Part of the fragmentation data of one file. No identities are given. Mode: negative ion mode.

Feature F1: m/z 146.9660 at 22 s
57.035 17
59.014 179
61.988 999
146.966 46

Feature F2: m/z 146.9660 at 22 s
59.014 43
61.988 999
146.966 36

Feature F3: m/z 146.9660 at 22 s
57.035 11
59.014 91
61.988 999
146.966 45

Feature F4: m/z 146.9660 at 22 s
59.014 88
61.988 999
146.966 46

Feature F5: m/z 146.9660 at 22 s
59.014 97
61.988 999
66.010 13
146.966 46

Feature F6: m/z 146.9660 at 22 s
57.035 14
59.014 110
61.988 999
66.010 15
146.966 42

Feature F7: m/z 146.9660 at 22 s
57.035 16
59.014 134
61.988 999
66.010 36
72.993 38
75.009 13
92.013 17
119.024 18
146.966 27

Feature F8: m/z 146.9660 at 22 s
57.035 17
59.014 155
61.988 999
66.010 44
72.993 40
92.013 22
119.024 21
146.966 32

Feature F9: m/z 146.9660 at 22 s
61.988 999
146.966 218

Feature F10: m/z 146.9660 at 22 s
61.988 999
146.966 235

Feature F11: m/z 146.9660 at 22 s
61.988 999
146.966 243

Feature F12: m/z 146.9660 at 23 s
59.014 16
61.988 999
146.966 227

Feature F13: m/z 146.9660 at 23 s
61.988 999
146.966 250

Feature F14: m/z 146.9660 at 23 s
61.988 999
146.966 223

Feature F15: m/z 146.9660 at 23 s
61.988 999
146.966 159

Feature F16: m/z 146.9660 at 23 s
61.988 999
146.966 213

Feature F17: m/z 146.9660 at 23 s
61.988 999
146.966 221

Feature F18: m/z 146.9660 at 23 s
61.989 999
146.966 212

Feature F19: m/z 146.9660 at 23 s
59.014 15
61.988 999
146.966 225

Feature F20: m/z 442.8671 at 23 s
442.867 999

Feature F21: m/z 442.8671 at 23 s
61.988 999
119.947 133
146.966 789
202.079 114
231.943 105

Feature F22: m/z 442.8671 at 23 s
61.988 999
119.947 132
146.966 696
202.079 113

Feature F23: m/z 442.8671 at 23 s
61.988 999
146.966 749

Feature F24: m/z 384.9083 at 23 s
61.988 999
146.966 595
202.079 97

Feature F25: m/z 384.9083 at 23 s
61.988 999
146.966 615
202.079 121

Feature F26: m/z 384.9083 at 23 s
61.988 999
146.966 658

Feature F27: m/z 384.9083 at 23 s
61.988 301
146.966 999
202.079 71
231.944 201

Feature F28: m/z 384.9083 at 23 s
61.988 309
146.966 999
231.943 203

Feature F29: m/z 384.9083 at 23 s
61.988 297
146.966 999
231.944 206

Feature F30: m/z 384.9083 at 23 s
61.988 300
146.966 999
231.944 195
